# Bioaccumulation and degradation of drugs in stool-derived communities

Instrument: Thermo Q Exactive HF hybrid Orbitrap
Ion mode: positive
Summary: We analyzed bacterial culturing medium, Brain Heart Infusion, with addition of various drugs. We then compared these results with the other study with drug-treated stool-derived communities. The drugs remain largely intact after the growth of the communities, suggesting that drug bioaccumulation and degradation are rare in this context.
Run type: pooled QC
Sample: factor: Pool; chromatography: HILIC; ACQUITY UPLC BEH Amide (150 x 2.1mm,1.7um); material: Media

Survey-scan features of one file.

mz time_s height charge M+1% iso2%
134.0714 103 4.0e5 - - -
101.0343 103 3.7e5 - - -
331.0023 103 3.6e5 - - -
110.0203 103 3.8e6 - - -
98.5124 103 2.3e6 - - -
458.0618 103 9.8e5 - - -
87.0921 103 5.3e5 - - -
67.0264 104 3.8e6 - - -
368.0290 104 3.1e6 1 17 -
363.0501 104 2.3e6 - - -
158.0271 104 1.3e6 - - -
274.2743 104 8.6e5 - - -
290.1771 104 8.3e5 - - -
144.1132 104 7.4e5 - - -
302.1137 104 6.1e5 - - -
67.2761 104 5.7e5 - - -
163.0866 104 5.3e5 - - -
152.0707 104 4.4e5 - - -
215.0932 104 4.3e6 - - -
589.1200 104 1.8e6 - - -
269.3387 104 3.9e5 - - -
160.1081 105 2.0e6 - - -
467.1999 105 7.6e5 - - -
67.2772 105 4.0e5 - - -
83.0608 105 4.3e6 - - -
128.1072 105 3.3e6 - - -
245.1285 105 7.8e5 - - -
124.0757 105 6.6e5 - - -
213.1346 105 6.4e5 - - -
635.1615 105 6.4e5 - - -
139.1232 105 5.9e5 - - -
72.0419 105 5.6e5 - - -
156.1384 105 5.5e5 - - -
72.0430 105 4.7e5 - - -
381.1630 105 4.5e6 1 20 -
522.1032 105 2.4e6 1 29 -
100.1124 105 2.1e6 - - -
435.0824 105 1.9e6 - - -
268.1805 105 1.2e6 - - -
296.0329 105 9.6e5 - - -
136.0758 105 9.1e5 - - -
213.0871 105 8.7e5 - - -
440.1090 105 6.9e5 - - -
309.2283 105 6.1e5 - - -
110.5220 105 5.3e5 - - -
319.1613 105 5.1e5 - - -
186.1239 106 1.1e6 - - -
229.0973 106 8.3e5 - - -
327.0499 106 6.4e5 - - -
230.1442 106 3.9e6 - - -
195.1606 106 1.1e6 - - -
269.1862 106 9.8e5 - - -
201.0871 106 9.4e5 - - -
100.0873 106 7.0e5 - - -
193.0644 106 6.9e5 - - -
130.1591 106 5.6e5 - - -
91.0546 106 4.6e5 - - -
114.4087 106 1.7e6 - - -
113.7258 106 1.6e6 - - -
179.1179 106 7.4e5 - - -
114.0896 107 4.0e6 - - -
114.0765 107 1.4e6 - - -
255.0175 107 1.2e6 - - -
197.1398 107 9.6e5 - - -
164.1364 107 7.3e5 - - -
136.0482 107 7.2e5 - - -
116.1436 107 2.4e6 - - -
216.0856 107 1.7e6 - - -
141.0006 107 1.1e6 - - -
261.1448 107 9.9e5 - - -
127.0868 107 8.6e5 - - -
104.1253 108 4.3e6 - - -
106.0688 108 3.8e6 - - -
292.1294 108 1.1e6 - - -
89.0424 108 4.4e6 - - -
102.0917 108 3.6e6 - - -
222.1125 108 8.9e5 - - -
170.1290 108 7.8e5 - - -
312.1918 108 2.1e6 - - -
317.1444 108 6.6e5 - - -
104.4055 109 1.7e6 - - -
103.8102 109 1.4e6 - - -
113.9640 109 1.1e6 - - -
112.0871 109 8.6e5 - - -
246.1703 109 8.0e5 - - -
435.2208 109 8.5e5 - - -
148.1140 109 6.3e5 - - -
207.2068 110 3.6e6 - - -
81.0339 110 2.6e6 - - -
328.9156 110 8.8e5 - - -
97.9691 110 8.7e5 - - -
218.1540 110 4.0e5 - - -
60.0814 110 1.6e6 - - -
219.9726 110 5.1e5 - - -
201.9912 110 5.0e5 - - -
72.0813 111 3.3e6 - - -
190.1074 111 2.2e6 - - -
251.1754 111 1.7e6 - - -
186.9810 111 8.0e5 - - -
201.1389 111 4.8e5 - - -
